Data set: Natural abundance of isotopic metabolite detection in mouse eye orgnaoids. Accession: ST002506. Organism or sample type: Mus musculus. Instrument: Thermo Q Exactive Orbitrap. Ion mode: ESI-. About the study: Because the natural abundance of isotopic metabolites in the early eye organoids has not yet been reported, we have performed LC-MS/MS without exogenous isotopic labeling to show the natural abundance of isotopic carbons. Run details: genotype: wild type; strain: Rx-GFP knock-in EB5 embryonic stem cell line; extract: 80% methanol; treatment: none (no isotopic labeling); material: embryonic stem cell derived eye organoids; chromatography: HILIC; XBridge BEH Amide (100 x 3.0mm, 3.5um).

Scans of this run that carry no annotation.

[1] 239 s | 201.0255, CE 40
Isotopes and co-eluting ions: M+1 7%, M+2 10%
peak_list <- data.frame(mass = c(59.0137, 113.0456, 157.0358, 201.0267),
  rel_int = c(1.00, 0.01, 0.10, 0.03))

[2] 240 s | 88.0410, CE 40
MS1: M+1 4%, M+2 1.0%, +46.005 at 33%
peak_list <- data.frame(mass = c(62.9459, 74.2337, 88.0409),
  rel_int = c(0.01, 0.01, 1.00))

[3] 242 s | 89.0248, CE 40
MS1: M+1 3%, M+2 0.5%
peak_list <- data.frame(mass = c(71.0139, 76.9154, 87.0096, 89.0249),
  rel_int = c(0.02, 0.01, 0.02, 1.00))

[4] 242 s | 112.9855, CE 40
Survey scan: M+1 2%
peak_list <- data.frame(mass = c(68.9957, 112.9855),
  rel_int = c(1.00, 0.08))

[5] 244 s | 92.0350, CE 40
peak_list <- data.frame(mass = c(51.7580, 60.7416, 68.7506, 79.2727, 89.2953, 92.0351),
  rel_int = c(0.02, 0.02, 0.03, 0.03, 0.02, 1.00))

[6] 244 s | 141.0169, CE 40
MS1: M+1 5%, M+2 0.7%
peak_list <- data.frame(mass = c(59.0136, 93.9615, 131.8369),
  rel_int = c(1.00, 0.01, 0.01))

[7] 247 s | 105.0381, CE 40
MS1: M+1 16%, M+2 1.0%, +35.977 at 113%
peak_list <- data.frame(mass = c(52.0018, 58.0288, 61.0204, 74.9195, 76.0397, 105.0382),
  rel_int = c(0.02, 0.05, 0.43, 0.02, 1.00, 0.41))

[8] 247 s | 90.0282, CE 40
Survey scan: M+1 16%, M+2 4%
peak_list <- data.frame(mass = c(53.0114, 59.3024, 71.6725, 72.0173, 73.3336, 90.0283),
  rel_int = c(0.01, 0.01, 0.01, 0.02, 0.01, 1.00))

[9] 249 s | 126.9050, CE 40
peak_list <- data.frame(mass = c(83.0504, 98.0778, 105.0079, 126.9050),
  rel_int = c(0.01, 0.01, 0.01, 1.00))

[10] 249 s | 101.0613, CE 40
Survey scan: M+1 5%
peak_list <- data.frame(mass = c(73.0296, 85.5243, 101.0614),
  rel_int = c(0.02, 0.01, 1.00))

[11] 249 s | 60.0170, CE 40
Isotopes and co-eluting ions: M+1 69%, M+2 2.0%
peak_list <- data.frame(mass = c(60.0171),
  rel_int = c(1.00))

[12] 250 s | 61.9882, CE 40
peak_list <- data.frame(mass = c(61.9882),
  rel_int = c(1.00))

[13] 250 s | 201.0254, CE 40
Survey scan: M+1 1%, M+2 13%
peak_list <- data.frame(mass = c(59.0137, 157.0357, 201.0261),
  rel_int = c(1.00, 0.10, 0.05))

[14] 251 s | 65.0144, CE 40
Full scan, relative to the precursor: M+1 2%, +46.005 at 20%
peak_list <- data.frame(mass = c(64.0066, 65.0144),
  rel_int = c(0.04, 1.00))

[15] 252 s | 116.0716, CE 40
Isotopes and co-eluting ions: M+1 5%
peak_list <- data.frame(mass = c(54.4642, 116.0716),
  rel_int = c(0.01, 1.00))

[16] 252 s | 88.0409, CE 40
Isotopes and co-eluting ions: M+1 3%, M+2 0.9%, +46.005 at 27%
peak_list <- data.frame(mass = c(56.9658, 59.8341, 62.4304, 88.0408),
  rel_int = c(0.02, 0.01, 0.01, 1.00))

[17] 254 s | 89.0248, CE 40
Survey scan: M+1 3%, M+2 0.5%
peak_list <- data.frame(mass = c(71.0141, 87.0093, 89.0249),
  rel_int = c(0.02, 0.02, 1.00))

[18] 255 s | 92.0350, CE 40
peak_list <- data.frame(mass = c(63.0660, 74.0239, 92.0351),
  rel_int = c(0.02, 0.02, 1.00))

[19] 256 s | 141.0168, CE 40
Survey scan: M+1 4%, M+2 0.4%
peak_list <- data.frame(mass = c(59.0137, 78.9192),
  rel_int = c(1.00, 0.01))

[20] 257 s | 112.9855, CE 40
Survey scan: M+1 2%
peak_list <- data.frame(mass = c(68.9957, 112.9855),
  rel_int = c(1.00, 0.07))

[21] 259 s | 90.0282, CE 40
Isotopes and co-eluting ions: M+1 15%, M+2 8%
peak_list <- data.frame(mass = c(68.9498, 72.0175, 79.5764, 83.3013, 86.3440, 88.3733, 90.0283),
  rel_int = c(0.01, 0.02, 0.01, 0.01, 0.01, 0.01, 1.00))

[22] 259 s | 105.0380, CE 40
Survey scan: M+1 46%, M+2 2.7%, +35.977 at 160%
peak_list <- data.frame(mass = c(58.0288, 60.0125, 61.0204, 76.0397, 105.0382),
  rel_int = c(0.05, 0.04, 0.47, 1.00, 0.37))

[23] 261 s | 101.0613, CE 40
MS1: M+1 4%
peak_list <- data.frame(mass = c(73.0298, 88.5590, 96.2716, 101.0614),
  rel_int = c(0.02, 0.01, 0.01, 1.00))

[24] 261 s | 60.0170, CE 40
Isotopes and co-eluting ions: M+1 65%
peak_list <- data.frame(mass = c(60.0171),
  rel_int = c(1.00))

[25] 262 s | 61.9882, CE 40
peak_list <- data.frame(mass = c(61.9882),
  rel_int = c(1.00))

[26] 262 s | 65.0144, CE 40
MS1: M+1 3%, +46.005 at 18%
peak_list <- data.frame(mass = c(64.0066, 65.0144),
  rel_int = c(0.04, 1.00))

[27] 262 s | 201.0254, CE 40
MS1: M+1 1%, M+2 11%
peak_list <- data.frame(mass = c(59.0137, 157.0355, 201.0260),
  rel_int = c(1.00, 0.09, 0.03))

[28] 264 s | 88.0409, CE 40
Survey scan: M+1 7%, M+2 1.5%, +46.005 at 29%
peak_list <- data.frame(mass = c(56.7188, 57.5101, 58.4537, 65.6087, 88.0408),
  rel_int = c(0.01, 0.01, 0.01, 0.01, 1.00))

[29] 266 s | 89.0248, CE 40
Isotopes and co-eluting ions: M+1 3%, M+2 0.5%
peak_list <- data.frame(mass = c(50.3175, 57.0696, 64.3501, 64.3567, 78.2059, 83.4290, 87.0088, 89.0249),
  rel_int = c(0.02, 0.02, 0.02, 0.02, 0.03, 0.02, 0.03, 1.00))

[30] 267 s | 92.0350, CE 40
peak_list <- data.frame(mass = c(52.8694, 63.4231, 66.4239, 81.6849, 82.8590, 90.0199, 92.0351),
  rel_int = c(0.01, 0.01, 0.02, 0.02, 0.01, 0.02, 1.00))

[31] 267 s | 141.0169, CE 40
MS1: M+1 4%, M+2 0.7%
peak_list <- data.frame(mass = c(59.0137, 78.9192),
  rel_int = c(1.00, 0.01))

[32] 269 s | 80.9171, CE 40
peak_list <- data.frame(mass = c(80.9170),
  rel_int = c(1.00))

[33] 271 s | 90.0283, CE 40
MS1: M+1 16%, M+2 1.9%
peak_list <- data.frame(mass = c(72.0173, 84.6977, 90.0283),
  rel_int = c(0.02, 0.02, 1.00))

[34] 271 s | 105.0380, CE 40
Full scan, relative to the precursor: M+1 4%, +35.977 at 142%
peak_list <- data.frame(mass = c(58.0287, 60.0126, 61.0204, 76.0397, 96.1326, 105.0382),
  rel_int = c(0.04, 0.03, 0.42, 1.00, 0.02, 0.40))

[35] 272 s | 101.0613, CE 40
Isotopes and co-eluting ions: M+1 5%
peak_list <- data.frame(mass = c(54.0655, 59.0137, 61.9834, 101.0614),
  rel_int = c(0.01, 0.01, 0.01, 1.00))

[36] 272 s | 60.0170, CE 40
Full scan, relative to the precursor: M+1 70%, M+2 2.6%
peak_list <- data.frame(mass = c(59.9851, 60.0170),
  rel_int = c(0.01, 1.00))

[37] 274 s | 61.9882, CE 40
peak_list <- data.frame(mass = c(61.9882),
  rel_int = c(1.00))

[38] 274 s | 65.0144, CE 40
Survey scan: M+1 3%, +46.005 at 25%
peak_list <- data.frame(mass = c(64.0066, 65.0144),
  rel_int = c(0.03, 1.00))

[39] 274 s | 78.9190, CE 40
peak_list <- data.frame(mass = c(78.9191),
  rel_int = c(1.00))

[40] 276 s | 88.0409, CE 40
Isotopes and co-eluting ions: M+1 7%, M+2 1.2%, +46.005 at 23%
peak_list <- data.frame(mass = c(54.5483, 59.8167, 70.6131, 88.0408),
  rel_int = c(0.01, 0.02, 0.02, 1.00))

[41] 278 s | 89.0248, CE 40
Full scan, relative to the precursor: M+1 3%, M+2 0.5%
peak_list <- data.frame(mass = c(51.8895, 53.3205, 57.3219, 57.9079, 60.7102, 71.0139, 85.2998, 89.0249),
  rel_int = c(0.02, 0.02, 0.02, 0.02, 0.02, 0.03, 0.02, 1.00))

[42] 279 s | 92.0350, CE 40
peak_list <- data.frame(mass = c(50.0146, 62.8793, 65.6807, 67.3913, 92.0351),
  rel_int = c(0.02, 0.02, 0.02, 0.02, 1.00))

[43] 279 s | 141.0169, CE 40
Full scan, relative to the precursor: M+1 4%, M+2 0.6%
peak_list <- data.frame(mass = c(59.0137, 78.9190),
  rel_int = c(1.00, 0.02))

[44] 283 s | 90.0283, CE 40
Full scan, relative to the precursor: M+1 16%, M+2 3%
peak_list <- data.frame(mass = c(53.6050, 61.8000, 72.0173, 88.0124, 90.0282),
  rel_int = c(0.02, 0.02, 0.03, 0.03, 1.00))

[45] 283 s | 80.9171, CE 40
peak_list <- data.frame(mass = c(80.9171, 80.9655),
  rel_int = c(1.00, 0.01))

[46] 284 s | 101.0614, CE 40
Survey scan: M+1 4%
peak_list <- data.frame(mass = c(61.8134, 61.8188, 71.1347, 73.0294, 91.4209, 101.0614),
  rel_int = c(0.01, 0.01, 0.01, 0.01, 0.01, 1.00))

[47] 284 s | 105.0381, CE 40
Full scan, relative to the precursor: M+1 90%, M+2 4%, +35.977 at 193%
peak_list <- data.frame(mass = c(58.0288, 60.0129, 61.0204, 65.9398, 76.0397, 87.9434, 105.0383),
  rel_int = c(0.07, 0.02, 0.43, 0.03, 1.00, 0.03, 0.38))

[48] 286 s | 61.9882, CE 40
peak_list <- data.frame(mass = c(61.9882),
  rel_int = c(1.00))

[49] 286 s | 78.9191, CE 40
peak_list <- data.frame(mass = c(78.9191),
  rel_int = c(1.00))

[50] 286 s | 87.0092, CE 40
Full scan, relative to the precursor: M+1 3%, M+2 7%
peak_list <- data.frame(mass = c(51.3658, 55.5628, 55.5916, 56.8576, 56.9849, 60.2058, 79.8490, 81.5255, 87.0091),
  rel_int = c(0.09, 0.09, 0.09, 0.12, 0.11, 0.10, 0.11, 0.11, 1.00))

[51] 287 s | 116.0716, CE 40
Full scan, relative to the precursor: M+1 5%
peak_list <- data.frame(mass = c(64.2457, 116.0717),
  rel_int = c(0.01, 1.00))

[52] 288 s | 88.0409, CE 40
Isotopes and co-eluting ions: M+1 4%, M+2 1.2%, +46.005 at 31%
peak_list <- data.frame(mass = c(72.3915, 80.0466, 88.0408),
  rel_int = c(0.02, 0.02, 1.00))

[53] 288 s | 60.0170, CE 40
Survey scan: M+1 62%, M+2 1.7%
peak_list <- data.frame(mass = c(60.0171),
  rel_int = c(1.00))

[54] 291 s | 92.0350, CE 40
peak_list <- data.frame(mass = c(61.0204, 74.0240, 74.0444, 92.0351),
  rel_int = c(0.03, 0.02, 0.02, 1.00))

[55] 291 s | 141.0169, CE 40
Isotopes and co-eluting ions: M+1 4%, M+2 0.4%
peak_list <- data.frame(mass = c(59.0137),
  rel_int = c(1.00))

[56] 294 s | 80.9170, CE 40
peak_list <- data.frame(mass = c(80.9170),
  rel_int = c(1.00))

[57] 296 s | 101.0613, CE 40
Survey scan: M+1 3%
peak_list <- data.frame(mass = c(73.0295, 84.9653, 101.0614),
  rel_int = c(0.02, 0.01, 1.00))

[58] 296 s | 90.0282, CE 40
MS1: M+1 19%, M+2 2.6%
peak_list <- data.frame(mass = c(63.8889, 71.9907, 76.8770, 90.0283),
  rel_int = c(0.02, 0.02, 0.02, 1.00))

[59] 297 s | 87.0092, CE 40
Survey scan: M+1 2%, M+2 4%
peak_list <- data.frame(mass = c(56.9733, 59.0182, 72.0867, 87.0091),
  rel_int = c(0.08, 0.08, 0.10, 1.00))

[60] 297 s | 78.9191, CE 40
peak_list <- data.frame(mass = c(78.9191),
  rel_int = c(1.00))

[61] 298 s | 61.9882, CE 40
peak_list <- data.frame(mass = c(61.9882, 62.0212),
  rel_int = c(1.00, 0.01))

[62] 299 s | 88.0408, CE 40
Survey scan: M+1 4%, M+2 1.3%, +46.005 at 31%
peak_list <- data.frame(mass = c(52.1315, 53.6457, 55.1469, 65.6680, 68.1346, 79.3979, 88.0408),
  rel_int = c(0.02, 0.01, 0.01, 0.01, 0.02, 0.02, 1.00))

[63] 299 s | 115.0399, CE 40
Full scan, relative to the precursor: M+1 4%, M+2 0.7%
peak_list <- data.frame(mass = c(70.8925, 71.0139, 71.0502, 75.9726, 115.0403),
  rel_int = c(0.08, 0.39, 0.14, 0.09, 1.00))

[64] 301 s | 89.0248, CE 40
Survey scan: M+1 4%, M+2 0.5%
peak_list <- data.frame(mass = c(53.0990, 54.0124, 89.0249),
  rel_int = c(0.03, 0.03, 1.00))

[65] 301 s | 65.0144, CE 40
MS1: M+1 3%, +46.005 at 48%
peak_list <- data.frame(mass = c(64.0066, 65.0144),
  rel_int = c(0.04, 1.00))

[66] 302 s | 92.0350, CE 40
peak_list <- data.frame(mass = c(50.4472, 51.6905, 64.6561, 73.1095, 79.8427, 89.1155, 92.0351),
  rel_int = c(0.02, 0.01, 0.02, 0.02, 0.02, 0.02, 1.00))

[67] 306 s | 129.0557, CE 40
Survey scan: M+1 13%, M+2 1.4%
peak_list <- data.frame(mass = c(128.0168, 129.0558, 129.0764, 129.0922),
  rel_int = c(0.06, 1.00, 0.13, 0.24))

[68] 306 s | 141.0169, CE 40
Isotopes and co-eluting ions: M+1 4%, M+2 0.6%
peak_list <- data.frame(mass = c(59.0137, 132.0310),
  rel_int = c(1.00, 0.01))

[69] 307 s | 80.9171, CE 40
peak_list <- data.frame(mass = c(80.9170),
  rel_int = c(1.00))

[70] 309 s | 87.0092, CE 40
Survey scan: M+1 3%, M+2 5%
peak_list <- data.frame(mass = c(51.4235, 54.2808, 55.4351, 62.5340, 67.3384, 71.2516, 87.0092),
  rel_int = c(0.09, 0.10, 0.09, 0.10, 0.11, 0.11, 1.00))

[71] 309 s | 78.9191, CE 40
peak_list <- data.frame(mass = c(78.9191),
  rel_int = c(1.00))

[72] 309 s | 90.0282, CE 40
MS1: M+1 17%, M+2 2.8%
peak_list <- data.frame(mass = c(67.0346, 72.0172, 88.0125, 90.0283),
  rel_int = c(0.02, 0.03, 0.03, 1.00))

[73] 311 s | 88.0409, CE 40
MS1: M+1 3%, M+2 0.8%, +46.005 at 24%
peak_list <- data.frame(mass = c(52.7487, 63.7618, 72.1259, 73.9924, 88.0408),
  rel_int = c(0.01, 0.01, 0.02, 0.02, 1.00))

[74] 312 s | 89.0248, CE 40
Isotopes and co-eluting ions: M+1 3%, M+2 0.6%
peak_list <- data.frame(mass = c(50.1499, 56.1004, 68.7804, 89.0249),
  rel_int = c(0.02, 0.02, 0.02, 1.00))

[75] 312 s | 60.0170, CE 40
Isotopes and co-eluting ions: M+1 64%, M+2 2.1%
peak_list <- data.frame(mass = c(60.0171),
  rel_int = c(1.00))

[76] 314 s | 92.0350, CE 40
peak_list <- data.frame(mass = c(54.0038, 59.5174, 61.0205, 66.1629, 92.0351),
  rel_int = c(0.02, 0.02, 0.03, 0.02, 1.00))

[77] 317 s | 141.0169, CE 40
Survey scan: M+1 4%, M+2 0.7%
peak_list <- data.frame(mass = c(59.0137),
  rel_int = c(1.00))

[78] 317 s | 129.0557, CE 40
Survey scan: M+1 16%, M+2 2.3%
peak_list <- data.frame(mass = c(64.0043, 129.0560),
  rel_int = c(0.07, 1.00))

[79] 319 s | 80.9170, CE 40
peak_list <- data.frame(mass = c(80.9171),
  rel_int = c(1.00))

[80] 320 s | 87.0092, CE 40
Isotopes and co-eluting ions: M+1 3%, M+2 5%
peak_list <- data.frame(mass = c(62.0843, 64.8857, 87.0091),
  rel_int = c(0.10, 0.12, 1.00))

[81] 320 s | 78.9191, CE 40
peak_list <- data.frame(mass = c(78.9191),
  rel_int = c(1.00))

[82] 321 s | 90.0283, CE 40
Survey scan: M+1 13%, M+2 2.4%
peak_list <- data.frame(mass = c(57.8537, 68.3119, 88.0128, 90.0283),
  rel_int = c(0.02, 0.02, 0.02, 1.00))

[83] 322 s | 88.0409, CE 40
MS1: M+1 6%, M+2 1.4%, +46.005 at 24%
peak_list <- data.frame(mass = c(50.1852, 50.6213, 54.1143, 88.0408),
  rel_int = c(0.01, 0.01, 0.02, 1.00))

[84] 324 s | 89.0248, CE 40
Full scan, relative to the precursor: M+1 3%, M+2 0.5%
peak_list <- data.frame(mass = c(53.8218, 57.5226, 57.5344, 58.9268, 61.7273, 64.1984, 71.0140, 85.7982, 89.0249),
  rel_int = c(0.02, 0.03, 0.03, 0.03, 0.02, 0.03, 0.04, 0.03, 1.00))

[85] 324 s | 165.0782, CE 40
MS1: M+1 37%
peak_list <- data.frame(mass = c(90.0020, 93.0352, 93.0547, 108.0570, 123.0561, 135.0675, 136.0518, 137.0833, 138.0676, 147.0675, 165.0784),
  rel_int = c(0.01, 0.02, 0.01, 0.26, 0.02, 0.02, 0.01, 1.00, 0.03, 0.02, 0.13))

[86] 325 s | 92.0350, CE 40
peak_list <- data.frame(mass = c(53.4336, 58.5811, 61.0205, 62.7819, 83.4705, 90.0195, 92.0351),
  rel_int = c(0.02, 0.02, 0.03, 0.02, 0.03, 0.04, 1.00))

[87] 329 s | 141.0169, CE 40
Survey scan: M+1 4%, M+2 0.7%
peak_list <- data.frame(mass = c(59.0137, 84.9461, 112.9724),
  rel_int = c(1.00, 0.01, 0.01))

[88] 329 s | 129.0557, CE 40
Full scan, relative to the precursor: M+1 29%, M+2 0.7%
peak_list <- data.frame(mass = c(98.0440, 129.0559),
  rel_int = c(0.13, 1.00))

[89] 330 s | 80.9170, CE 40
peak_list <- data.frame(mass = c(80.9171),
  rel_int = c(1.00))

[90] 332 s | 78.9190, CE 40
peak_list <- data.frame(mass = c(58.4386, 78.9191),
  rel_int = c(0.02, 1.00))

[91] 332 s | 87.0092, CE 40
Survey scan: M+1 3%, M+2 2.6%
peak_list <- data.frame(mass = c(50.6019, 53.7879, 57.3838, 63.7645, 68.1351, 72.2376, 87.0092),
  rel_int = c(0.17, 0.16, 0.19, 0.18, 0.17, 0.20, 1.00))
